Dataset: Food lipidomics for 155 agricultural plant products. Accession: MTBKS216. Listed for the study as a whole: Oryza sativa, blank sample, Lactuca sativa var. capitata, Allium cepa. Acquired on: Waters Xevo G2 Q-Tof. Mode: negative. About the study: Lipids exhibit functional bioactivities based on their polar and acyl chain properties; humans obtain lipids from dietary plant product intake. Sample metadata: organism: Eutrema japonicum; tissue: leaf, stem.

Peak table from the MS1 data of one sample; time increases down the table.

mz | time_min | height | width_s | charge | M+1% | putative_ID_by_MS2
559.510 | 6.84 | 3.8e3 | 5 | 1 | 42 |
671.463 | 6.87 | 8.5e2 | 17 | - | - |
180.840 | 6.89 | 1.0e3 | 10 | - | - |
697.481 | 6.90 | 9.3e2 | 12 | - | - |
158.975 | 6.94 | 1.5e3 | 16 | - | - |
178.842 | 6.94 | 1.6e3 | 24 | - | - |
670.456 | 7.01 | 1.3e3 | 16 | 1 | 68 |
180.838 | 7.01 | 8.6e2 | 5 | - | - |
691.433 | 7.02 | 2.0e3 | 22 | - | - |
693.456 | 7.03 | 1.1e3 | 2 | - | - |
692.437 | 7.03 | 9.9e2 | 19 | - | - |
573.524 | 7.08 | 8.1e3 | 5 | 1 | 44 | C38H69O3-
636.519 | 7.09 | 8.4e2 | 5 | - | - |
692.429 | 7.12 | 8.8e2 | 6 | - | - |
100.934 | 7.13 | 1.3e3 | 5 | - | - |
670.449 | 7.13 | 1.2e3 | 3 | - | - |
176.845 | 7.14 | 1.1e3 | 3 | - | - |
109.041 | 7.14 | 7.8e2 | 3 | - | - |
695.463 | 7.17 | 1.9e3 | 11 | - | - |
692.438 | 7.22 | 9.2e2 | 5 | - | - |
671.468 | 7.28 | 8.9e2 | 4 | - | - |
180.840 | 7.29 | 1.0e3 | 5 | - | - |
692.431 | 7.30 | 7.6e2 | 3 | - | - |
100.931 | 7.30 | 1.2e3 | 2 | - | - |
697.481 | 7.34 | 1.1e3 | 2 | - | - |
693.450 | 7.34 | 9.6e2 | 13 | - | - |
691.435 | 7.41 | 1.8e3 | 38 | - | - |
109.041 | 7.44 | 7.4e2 | 5 | - | - |
697.482 | 7.46 | 7.2e2 | 3 | - | - |
671.463 | 7.51 | 7.8e2 | 14 | - | - |
696.465 | 7.55 | 1.1e3 | 2 | - | - |
693.450 | 7.55 | 9.2e2 | 4 | 1 | 26 |
692.437 | 7.56 | 8.5e2 | 20 | - | - |
670.449 | 7.58 | 1.1e3 | 6 | - | - |
100.933 | 7.62 | 1.3e3 | 11 | - | - |
786.036 | 7.66 | 7.5e2 | 1 | - | - |
670.454 | 7.70 | 1.0e3 | 13 | - | - |
695.465 | 7.70 | 1.6e3 | 20 | - | - |
693.448 | 7.70 | 9.4e2 | 14 | 1 | 57 |
670.462 | 7.72 | 7.7e2 | 2 | - | - |
176.841 | 7.82 | 1.3e3 | 3 | - | - |
862.687 | 7.82 | 8.2e2 | 1 | - | - |
299.201 | 7.86 | 7.1e2 | 2 | - | - |
748.615 | 7.87 | 4.3e3 | 6 | 1 | 60 |
180.838 | 7.89 | 9.4e2 | 9 | - | - |
692.438 | 7.92 | 7.3e2 | 20 | - | - |
697.472 | 7.95 | 7.1e2 | 8 | - | - |
671.461 | 7.96 | 8.4e2 | 9 | - | - |
670.458 | 7.97 | 8.2e2 | 3 | - | - |
693.446 | 7.99 | 8.7e2 | 22 | - | - |
691.435 | 8.00 | 1.8e3 | 5 | - | - |
695.465 | 8.02 | 1.7e3 | 14 | - | - |
669.450 | 8.08 | 2.2e3 | 52 | - | - |
178.842 | 8.13 | 1.9e3 | 15 | - | - |
100.934 | 8.14 | 1.3e3 | 17 | - | - |
176.844 | 8.16 | 1.2e3 | 20 | - | - |
299.199 | 8.21 | 7.2e2 | 2 | - | - |
697.483 | 8.21 | 7.3e2 | 5 | 1 | 45 |
109.039 | 8.22 | 7.8e2 | 2 | - | - |
671.471 | 8.23 | 1.0e3 | 7 | 1 | 21 |
109.042 | 8.26 | 7.8e2 | 2 | - | - |
670.455 | 8.31 | 8.5e2 | 9 | 1 | 58 |
158.975 | 8.36 | 9.3e2 | 9 | - | - |
693.447 | 8.36 | 9.0e2 | 8 | 1 | 38 |
180.840 | 8.37 | 9.0e2 | 14 | - | - |
176.843 | 8.43 | 1.1e3 | 3 | - | - |
692.436 | 8.44 | 7.3e2 | 7 | - | - |
158.976 | 8.47 | 1.0e3 | 8 | - | - |
197.809 | 8.47 | 7.3e2 | 2 | - | - |
695.466 | 8.49 | 1.4e3 | 9 | - | - |
732.451 | 8.49 | 7.4e2 | 2 | - | - |
158.973 | 8.52 | 1.4e3 | 1 | - | - |
670.454 | 8.53 | 8.5e2 | 15 | - | - |
671.464 | 8.57 | 8.4e2 | 3 | - | - |
695.464 | 8.61 | 1.3e3 | 8 | - | - |
180.840 | 8.68 | 8.9e2 | 4 | - | - |
100.935 | 8.68 | 8.3e2 | 3 | - | - |
669.451 | 8.70 | 1.9e3 | 38 | - | - |
176.843 | 8.72 | 1.3e3 | 42 | - | - |
695.466 | 8.73 | 1.4e3 | 11 | - | - |
180.841 | 8.74 | 9.6e2 | 2 | - | - |
299.201 | 8.78 | 9.2e2 | 8 | - | - |
693.448 | 8.79 | 8.6e2 | 13 | - | - |
670.450 | 8.79 | 8.5e2 | 6 | - | - |
669.447 | 8.89 | 1.7e3 | 4 | - | - |
692.439 | 8.89 | 7.3e2 | 13 | - | - |
695.466 | 8.90 | 1.1e3 | 7 | - | - |
299.202 | 8.91 | 8.1e2 | 5 | - | - |
180.841 | 8.95 | 8.0e2 | 2 | - | - |
109.037 | 8.95 | 1.1e3 | 2 | - | - |
691.434 | 8.99 | 1.4e3 | 13 | - | - |
158.975 | 8.99 | 1.1e3 | 5 | - | - |
695.458 | 9.00 | 1.5e3 | 3 | - | - |
695.464 | 9.02 | 1.1e3 | 3 | - | - |
178.841 | 9.04 | 2.3e3 | 16 | - | - |
669.445 | 9.05 | 1.3e3 | 2 | 1 | 44 |
180.839 | 9.06 | 7.9e2 | 6 | - | - |
695.471 | 9.08 | 7.8e2 | 1 | - | - |
180.841 | 9.08 | 7.5e2 | 2 | - | - |
693.447 | 9.09 | 7.2e2 | 9 | - | - |
669.451 | 9.10 | 1.5e3 | 21 | - | - |
180.839 | 9.12 | 9.5e2 | 3 | - | - |
670.452 | 9.12 | 8.3e2 | 2 | - | - |
695.470 | 9.15 | 1.1e3 | 2 | - | - |
691.426 | 9.19 | 8.7e2 | 2 | - | - |
695.462 | 9.19 | 1.1e3 | 14 | - | - |
158.976 | 9.20 | 9.5e2 | 10 | - | - |
180.841 | 9.22 | 8.3e2 | 15 | - | - |
692.434 | 9.22 | 7.3e2 | 18 | - | - |
669.441 | 9.22 | 1.2e3 | 3 | 1 | 47 |
109.041 | 9.24 | 7.7e2 | 2 | - | - |
693.454 | 9.26 | 1.0e3 | 1 | - | - |
100.934 | 9.27 | 1.0e3 | 5 | - | - |
695.467 | 9.27 | 8.0e2 | 2 | - | - |
671.466 | 9.30 | 7.1e2 | 3 | - | - |
669.448 | 9.34 | 1.2e3 | 8 | 1 | 38 |
669.453 | 9.39 | 1.2e3 | 3 | - | - |
176.844 | 9.39 | 1.2e3 | 18 | - | - |
299.208 | 9.39 | 9.0e2 | 3 | - | - |
669.445 | 9.40 | 1.2e3 | 2 | - | - |
180.839 | 9.41 | 1.0e3 | 4 | - | - |
109.041 | 9.45 | 7.4e2 | 3 | - | - |
695.463 | 9.47 | 1.1e3 | 12 | - | - |
158.976 | 9.48 | 1.0e3 | 12 | - | - |
695.454 | 9.49 | 9.5e2 | 3 | - | - |
669.448 | 9.50 | 1.5e3 | 5 | - | - |
109.043 | 9.53 | 1.1e3 | 2 | - | - |
176.843 | 9.55 | 1.2e3 | 4 | - | - |
669.451 | 9.61 | 1.3e3 | 5 | - | - |
176.844 | 9.64 | 1.2e3 | 18 | - | - |
669.446 | 9.65 | 1.2e3 | 2 | - | - |
691.436 | 9.70 | 1.1e3 | 8 | - | - |
180.840 | 9.72 | 9.7e2 | 4 | - | - |
669.452 | 9.74 | 1.4e3 | 5 | - | - |
669.457 | 9.75 | 9.7e2 | 1 | - | - |
109.041 | 9.77 | 7.7e2 | 3 | - | - |
180.842 | 9.79 | 8.4e2 | 4 | - | - |
158.975 | 9.82 | 9.6e2 | 10 | - | - |
100.934 | 9.84 | 1.0e3 | 5 | - | - |
669.451 | 9.85 | 1.2e3 | 10 | - | - |
691.432 | 9.86 | 1.1e3 | 11 | - | - |
180.840 | 9.89 | 1.1e3 | 5 | - | - |
695.456 | 9.89 | 1.3e3 | 3 | - | - |
669.447 | 9.96 | 1.0e3 | 2 | - | - |
670.449 | 9.97 | 7.1e2 | 5 | - | - |
669.445 | 10.01 | 1.8e3 | 3 | - | - |
695.466 | 10.02 | 1.1e3 | 9 | 1 | 57 |
697.483 | 10.05 | 7.2e2 | 2 | - | - |
158.978 | 10.05 | 7.2e2 | 3 | - | - |
693.453 | 10.08 | 7.4e2 | 5 | - | - |
299.201 | 10.11 | 7.5e2 | 2 | - | - |
670.453 | 10.11 | 7.2e2 | 2 | - | - |
158.976 | 10.12 | 7.4e2 | 4 | - | - |
180.840 | 10.17 | 9.3e2 | 17 | - | - |
100.936 | 10.21 | 9.2e2 | 1 | - | - |
691.432 | 10.23 | 1.1e3 | 7 | - | - |
176.844 | 10.26 | 1.5e3 | 11 | - | - |
100.933 | 10.27 | 9.2e2 | 4 | - | - |
693.450 | 10.29 | 9.2e2 | 3 | - | - |
691.431 | 10.30 | 9.1e2 | 10 | - | - |
158.975 | 10.32 | 9.4e2 | 10 | - | - |
691.439 | 10.33 | 9.0e2 | 2 | - | - |
180.839 | 10.42 | 1.2e3 | 7 | - | - |
299.202 | 10.44 | 7.2e2 | 3 | - | - |
669.445 | 10.45 | 8.4e2 | 2 | - | - |
693.444 | 10.47 | 7.8e2 | 5 | - | - |
691.430 | 10.47 | 8.4e2 | 2 | - | - |
180.836 | 10.49 | 7.9e2 | 2 | - | - |
180.843 | 10.51 | 9.1e2 | 1 | - | - |
158.975 | 10.52 | 8.6e2 | 6 | - | - |
100.934 | 10.53 | 1.0e3 | 2 | - | - |
669.454 | 10.55 | 1.0e3 | 3 | - | - |
695.477 | 10.59 | 8.8e2 | 2 | - | - |
669.448 | 10.62 | 1.1e3 | 3 | - | - |
691.435 | 10.63 | 1.1e3 | 5 | - | - |
669.440 | 10.64 | 1.4e3 | 2 | - | - |
322.715 | 10.66 | 8.3e2 | 1 | - | - |
695.467 | 10.69 | 8.2e2 | 10 | - | - |
669.452 | 10.73 | 1.4e3 | 12 | - | - |
691.440 | 10.75 | 1.1e3 | 2 | - | - |
158.972 | 10.77 | 1.4e3 | 3 | - | - |
691.438 | 10.81 | 9.0e2 | 2 | - | - |
109.039 | 10.81 | 7.2e2 | 3 | - | - |
695.459 | 10.83 | 7.8e2 | 2 | - | - |
180.839 | 10.88 | 1.1e3 | 7 | - | - |
109.039 | 10.90 | 7.5e2 | 3 | - | - |
158.974 | 10.95 | 8.4e2 | 25 | - | - |
669.447 | 10.96 | 1.2e3 | 5 | - | - |
695.470 | 10.98 | 9.6e2 | 3 | 1 | 32 |
695.463 | 11.00 | 8.1e2 | 3 | 1 | 38 |
669.455 | 11.01 | 1.0e3 | 12 | - | - |
180.841 | 11.01 | 8.6e2 | 3 | - | - |
180.841 | 11.10 | 9.7e2 | 3 | - | - |
691.435 | 11.11 | 1.1e3 | 10 | 1 | 43 |
100.935 | 11.14 | 7.4e2 | 3 | - | - |
669.451 | 11.23 | 1.3e3 | 9 | - | - |
109.040 | 11.26 | 8.6e2 | 3 | - | - |
178.842 | 11.34 | 2.2e3 | 84 | - | - |
176.843 | 11.35 | 1.5e3 | 15 | - | - |
695.466 | 11.35 | 1.0e3 | 15 | - | - |
669.447 | 11.37 | 1.3e3 | 4 | - | - |
691.438 | 11.41 | 1.2e3 | 2 | - | - |
178.842 | 11.44 | 2.1e3 | 8 | - | - |
180.840 | 11.51 | 1.1e3 | 16 | - | - |
176.843 | 11.52 | 1.5e3 | 10 | - | - |
695.469 | 11.53 | 8.1e2 | 8 | - | - |
669.450 | 11.55 | 1.0e3 | 9 | - | - |
693.447 | 11.56 | 9.7e2 | 1 | - | - |
691.435 | 11.61 | 9.4e2 | 11 | 1 | 33 |
100.933 | 11.61 | 8.9e2 | 8 | - | - |
692.430 | 11.63 | 7.7e2 | 5 | - | - |
158.975 | 11.64 | 9.2e2 | 8 | - | - |
695.465 | 11.71 | 8.9e2 | 6 | - | - |
669.454 | 11.73 | 8.9e2 | 8 | - | - |
109.040 | 11.76 | 7.9e2 | 2 | - | - |
691.443 | 11.76 | 7.6e2 | 3 | - | - |
180.839 | 11.81 | 9.9e2 | 5 | - | - |
691.432 | 11.81 | 9.8e2 | 1 | - | - |
691.432 | 11.85 | 8.8e2 | 6 | - | - |
100.934 | 11.86 | 9.9e2 | 2 | - | - |
109.042 | 11.86 | 8.1e2 | 3 | - | - |
180.840 | 11.87 | 7.5e2 | 2 | - | - |
669.453 | 11.88 | 1.0e3 | 5 | - | - |
669.449 | 11.89 | 1.3e3 | 9 | - | - |
176.844 | 11.97 | 1.5e3 | 13 | - | - |
180.838 | 11.97 | 1.0e3 | 7 | - | - |
695.468 | 12.00 | 8.0e2 | 6 | - | - |
100.933 | 12.02 | 8.4e2 | 4 | - | - |
691.433 | 12.09 | 7.6e2 | 3 | - | - |
691.437 | 12.15 | 8.6e2 | 2 | - | - |
158.970 | 12.17 | 9.5e2 | 4 | - | - |
158.974 | 12.22 | 9.9e2 | 4 | - | - |
691.435 | 12.24 | 1.2e3 | 4 | - | - |
180.839 | 12.26 | 1.2e3 | 3 | - | - |
669.449 | 12.28 | 1.2e3 | 17 | 1 | 62 |
695.466 | 12.34 | 7.4e2 | 5 | - | - |
691.438 | 12.36 | 8.3e2 | 6 | 1 | 35 |
180.837 | 12.41 | 7.6e2 | 2 | - | - |
691.428 | 12.43 | 1.1e3 | 4 | - | - |
691.438 | 12.44 | 8.8e2 | 2 | - | - |
695.467 | 12.49 | 7.4e2 | 7 | - | - |
109.041 | 12.49 | 7.7e2 | 8 | - | - |
100.933 | 12.55 | 8.8e2 | 3 | - | - |
178.842 | 12.64 | 2.4e3 | 53 | - | - |
180.838 | 12.67 | 8.2e2 | 2 | - | - |
693.456 | 12.73 | 8.4e2 | 3 | - | - |
693.447 | 12.75 | 7.4e2 | 6 | - | - |
692.428 | 12.76 | 7.4e2 | 2 | - | - |
695.466 | 12.78 | 1.6e3 | 14 | - | - |
669.449 | 12.82 | 1.8e3 | 24 | - | - |
691.435 | 12.86 | 1.5e3 | 19 | - | - |
176.845 | 12.92 | 9.1e2 | 4 | - | - |
109.039 | 12.92 | 7.6e2 | 4 | - | - |
691.436 | 12.96 | 8.7e2 | 5 | - | - |
180.839 | 12.97 | 1.3e3 | 26 | - | - |
176.843 | 13.00 | 1.5e3 | 28 | - | - |
669.450 | 13.03 | 1.0e3 | 3 | - | - |
178.843 | 13.19 | 1.7e3 | 8 | - | - |
180.840 | 13.29 | 9.2e2 | 1 | - | - |
180.838 | 13.33 | 8.7e2 | 1 | - | - |
180.839 | 13.36 | 7.3e2 | 4 | - | - |
176.841 | 13.37 | 8.9e2 | 3 | - | - |
178.840 | 13.37 | 1.7e3 | 8 | - | - |
176.842 | 13.51 | 9.2e2 | 6 | - | - |
178.841 | 13.53 | 1.4e3 | 27 | - | - |
318.716 | 13.54 | 7.3e2 | 1 | - | - |
180.841 | 13.56 | 7.4e2 | 8 | - | - |
109.040 | 13.63 | 7.3e2 | 1 | - | - |
180.839 | 13.67 | 8.3e2 | 9 | - | - |
176.845 | 13.85 | 8.4e2 | 7 | - | - |
176.841 | 13.85 | 7.8e2 | 4 | - | - |
176.841 | 13.92 | 9.5e2 | 1 | - | - |
178.841 | 13.97 | 1.4e3 | 16 | - | - |
180.840 | 13.98 | 7.7e2 | 5 | - | - |
178.841 | 14.18 | 1.7e3 | 3 | - | - |
180.840 | 14.19 | 8.6e2 | 2 | - | - |
176.843 | 14.22 | 9.0e2 | 12 | - | - |
109.038 | 14.23 | 8.5e2 | 1 | - | - |
178.842 | 14.31 | 1.2e3 | 2 | - | - |
180.839 | 14.39 | 7.2e2 | 8 | - | - |
